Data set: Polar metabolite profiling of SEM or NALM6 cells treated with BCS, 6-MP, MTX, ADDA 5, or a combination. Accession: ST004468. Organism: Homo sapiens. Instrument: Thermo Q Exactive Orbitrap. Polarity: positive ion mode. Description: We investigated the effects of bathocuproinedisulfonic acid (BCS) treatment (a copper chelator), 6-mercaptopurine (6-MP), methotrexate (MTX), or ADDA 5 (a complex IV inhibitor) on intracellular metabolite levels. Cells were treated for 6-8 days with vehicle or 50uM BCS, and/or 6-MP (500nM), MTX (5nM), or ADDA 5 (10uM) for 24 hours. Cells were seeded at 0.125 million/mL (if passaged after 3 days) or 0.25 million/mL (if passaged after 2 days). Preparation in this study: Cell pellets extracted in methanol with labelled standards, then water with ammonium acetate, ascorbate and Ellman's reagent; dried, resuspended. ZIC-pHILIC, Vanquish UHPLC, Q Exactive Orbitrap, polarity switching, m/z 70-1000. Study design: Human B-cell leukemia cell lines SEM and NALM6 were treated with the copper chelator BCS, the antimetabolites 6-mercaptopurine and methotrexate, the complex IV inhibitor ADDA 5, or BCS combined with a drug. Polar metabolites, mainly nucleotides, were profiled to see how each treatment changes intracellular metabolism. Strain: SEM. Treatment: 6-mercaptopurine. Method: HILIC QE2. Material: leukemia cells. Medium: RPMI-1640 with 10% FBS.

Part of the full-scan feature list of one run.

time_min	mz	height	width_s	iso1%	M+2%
0.79	100.087	1.1e6	9	-	-
0.79	74.060	9.7e5	27	-	-
0.79	84.056	8.6e5	9	-	-
0.79	183.088	7.5e5	109	-	-
0.79	97.063	6.5e5	7	-	-
0.79	86.084	6.3e5	9	-	-
0.79	99.068	5.9e5	9	-	-
0.79	96.056	5.7e5	9	-	-
0.79	75.055	5.0e5	10	-	-
0.79	121.064	4.4e5	15	-	-
0.79	150.086	4.3e5	30	-	-
0.79	179.027	3.7e5	13	-	-
0.79	90.055	3.3e5	7	-	-
0.79	139.061	3.0e5	15	-	-
0.79	181.991	2.9e5	15	-	-
0.79	100.039	2.9e5	9	-	-
0.79	124.097	2.1e5	42	-	-
0.79	124.022	2.0e5	12	-	-
0.79	71.060	1.9e5	27	-	-
0.79	219.099	1.6e5	15	-	-
0.82	155.093	1.4e6	32	-	-
0.82	115.087	1.2e6	10	-	-
0.82	158.092	8.8e5	10	-	-
0.82	164.093	8.5e5	106	-	-
0.82	99.092	8.1e5	9	-	-
0.82	127.106	3.6e5	7	-	-
0.82	169.145	3.3e5	7	-	-
0.82	182.104	2.9e5	20	-	-
0.82	171.124	2.9e5	12	-	-
0.82	180.088	2.6e5	9	-	-
0.82	82.065	2.1e5	29	-	-
0.87	125.093	2.5e5	12	-	-
0.89	354.987	1.7e5	69	-	-
0.92	124.051	1.1e6	17	-	-
0.92	119.086	6.4e5	89	-	-
0.92	193.108	6.2e5	17	-	-
0.92	99.068	5.5e5	6	-	-
0.92	222.135	4.7e5	12	-	-
0.92	114.103	4.4e5	20	-	-
0.92	191.093	4.2e5	24	-	-
0.92	84.064	3.1e5	6	-	-
0.92	235.130	3.0e5	12	-	-
0.92	174.090	2.2e5	63	-	-
0.92	256.130	2.1e5	11	-	-
0.92	180.113	2.0e5	8	-	-
0.92	221.114	1.9e5	23	-	-
0.92	266.124	1.7e5	9	-	-
0.92	250.129	1.6e5	23	-	-
0.92	153.102	1.6e5	12	-	-
0.94	196.119	1.6e6	87	-	-
0.94	130.098	1.0e6	11	-	-
0.94	169.108	8.9e5	21	-	-
0.94	96.068	5.5e5	20	-	-
0.94	116.082	4.7e5	6	-	-
0.94	98.068	4.1e5	17	-	-
0.94	94.045	4.0e5	9	-	-
0.94	86.060	3.9e5	11	-	-
0.94	105.045	2.7e5	21	-	-
0.94	80.049	2.4e5	20	-	-
0.94	146.092	2.2e5	33	-	-
0.94	176.106	2.0e5	21	-	-
0.94	139.061	1.8e5	21	-	-
0.94	173.082	1.8e5	8	-	-
0.99	164.118	1.6e5	18	-	-
1.02	219.135	4.2e5	48	-	-
1.04	162.085	1.7e5	30	-	-
1.07	99.079	1.7e6	9	5	-
1.07	124.082	1.6e6	24	-	-
1.07	99.068	5.7e5	11	-	-
1.07	721.505	3.7e5	6	-	-
1.07	460.203	3.6e5	15	-	-
1.07	461.358	2.5e5	15	-	-
1.07	399.250	1.8e5	47	-	-
1.09	139.074	1.8e6	21	9	-
1.09	72.068	7.0e5	30	-	-
1.09	149.095	4.0e5	21	-	-
1.09	192.138	1.6e5	63	-	-
1.09	97.040	1.6e5	26	-	-
1.15	112.051	1.6e6	14	-	-
1.15	124.051	1.1e6	21	-	-
1.15	99.092	9.4e5	6	-	-
1.15	98.048	8.8e5	6	-	-
1.15	167.129	8.7e5	29	-	-
1.15	231.135	5.6e5	8	-	-
1.15	102.066	4.6e5	8	-	-
1.15	89.071	4.0e5	8	-	-
1.15	124.095	3.9e5	8	-	-
1.15	98.068	3.6e5	9	-	-
1.15	156.113	3.2e5	8	-	-
1.15	113.090	3.1e5	8	-	-
1.15	249.145	3.0e5	8	-	-
1.15	261.145	2.5e5	6	-	-
1.15	208.156	2.2e5	9	-	-
1.15	193.128	2.2e5	9	-	-
1.15	185.140	1.7e5	17	-	-
1.15	237.146	1.7e5	12	-	-
1.15	191.112	1.6e5	45	-	-
1.15	129.121	1.6e5	39	-	-
1.17	115.050	1.4e6	6	-	-
1.17	115.087	1.4e6	6	-	-
1.17	76.039	1.3e6	20	-	-
1.17	119.082	1.2e6	14	-	-
1.17	87.055	1.2e6	8	-	-
1.17	100.087	1.1e6	6	-	-
1.17	197.103	9.6e5	78	-	-
1.17	117.066	7.6e5	14	-	-
1.17	86.084	6.2e5	6	-	-
1.17	84.044	5.3e5	15	-	-
1.17	180.124	4.5e5	45	-	-
1.17	210.135	4.5e5	8	-	-
1.17	179.129	3.6e5	8	-	-
1.17	90.055	3.4e5	8	-	-
1.22	120.066	6.0e5	38	-	-
1.35	115.050	1.7e6	8	-	-
1.35	101.035	1.7e6	8	-	-
1.35	76.039	1.2e6	14	-	-
1.35	158.092	7.8e5	14	-	-
1.35	90.055	4.2e5	8	-	-
1.35	203.104	1.8e5	29	-	-
1.37	119.082	1.2e6	12	-	-
1.37	86.084	5.9e5	12	-	-
1.42	206.140	4.6e5	48	-	-
1.42	245.114	2.0e5	20	-	-
1.42	270.146	1.5e5	24	-	-
1.50	170.092	6.7e5	8	-	-
1.50	180.088	3.6e5	6	-	-
1.50	209.103	3.3e5	9	-	-
1.50	210.099	2.6e5	17	-	-
1.50	225.098	2.4e5	9	-	-
1.50	223.119	2.3e5	8	-	-
1.50	221.103	1.7e5	17	-	-
1.50	151.087	1.6e5	18	-	-
1.50	277.140	1.6e5	15	-	-
1.50	162.103	1.6e5	32	-	-
1.55	139.074	1.5e6	6	-	-
1.55	99.079	1.3e6	6	-	-
1.55	72.068	6.2e5	8	-	-
1.57	182.190	1.6e5	18	-	-
1.65	124.093	1.2e6	16	-	-
1.65	130.098	1.1e6	12	-	-
1.65	183.124	8.9e5	36	-	-
1.65	235.130	3.5e5	22	-	-
1.65	226.130	2.3e5	12	-	-
1.65	157.108	2.3e5	14	-	-
1.65	181.072	2.1e5	11	-	-
1.65	251.125	1.9e5	9	-	-
1.65	124.103	1.8e5	8	-	-
1.65	199.083	1.7e5	30	-	-
1.65	124.103	1.7e5	21	-	-
1.65	197.140	1.6e5	12	-	-
1.65	101.067	1.6e5	24	-	-
1.65	160.108	1.6e5	47	-	-
1.67	112.051	1.7e6	9	-	-
1.67	107.060	1.7e6	8	-	-
1.67	124.082	1.6e6	32	-	-
1.67	113.071	1.6e6	12	-	-
1.67	100.087	1.1e6	8	-	-
1.67	109.076	1.0e6	37	-	-
1.67	99.092	8.9e5	11	-	-
1.67	167.129	8.7e5	33	-	-
1.67	95.060	8.2e5	9	-	-
1.67	84.056	7.9e5	41	-	-
1.67	96.056	6.3e5	9	-	-
1.67	99.068	5.6e5	6	-	-
1.67	96.068	5.2e5	8	-	-
1.67	75.055	5.1e5	12	-	-
1.67	180.124	5.1e5	24	-	-
1.67	144.113	3.9e5	22	-	-
1.67	105.045	2.3e5	20	-	-
1.67	195.135	2.1e5	20	-	-
1.67	86.073	2.1e5	10	-	-
1.67	161.096	2.0e5	9	-	-
1.67	109.063	1.8e5	12	-	-
1.67	82.065	1.6e5	11	-	-
1.70	115.050	1.8e6	9	-	-
1.70	76.039	1.5e6	9	-	-
1.70	86.079	1.5e6	10	-	-
1.70	181.108	1.4e6	79	-	-
1.70	115.087	1.3e6	10	-	-
1.70	82.053	1.1e6	9	-	-
1.70	86.084	8.0e5	19	-	-
1.70	94.045	4.0e5	9	-	-
1.70	90.055	3.7e5	8	-	-
1.70	179.112	2.5e5	31	-	-
1.70	135.081	2.3e5	9	-	-
1.70	152.093	1.8e5	18	-	-
1.70	70.065	1.6e5	11	-	-
1.72	124.082	1.6e6	27	-	-
1.72	119.082	1.4e6	19	-	-
1.72	136.051	4.0e5	22	-	-
1.72	200.093	1.9e5	101	-	-
1.75	212.095	1.5e6	15	-	-
1.75	178.123	9.2e5	31	-	-
1.75	296.131	6.1e5	12	-	-
1.75	100.051	4.6e5	10	-	-
1.75	285.094	2.6e5	19	-	-
1.75	162.090	2.2e5	18	-	-
1.75	270.103	2.2e5	22	-	-
1.75	186.087	1.9e5	9	-	-
1.75	163.061	1.6e5	42	-	-
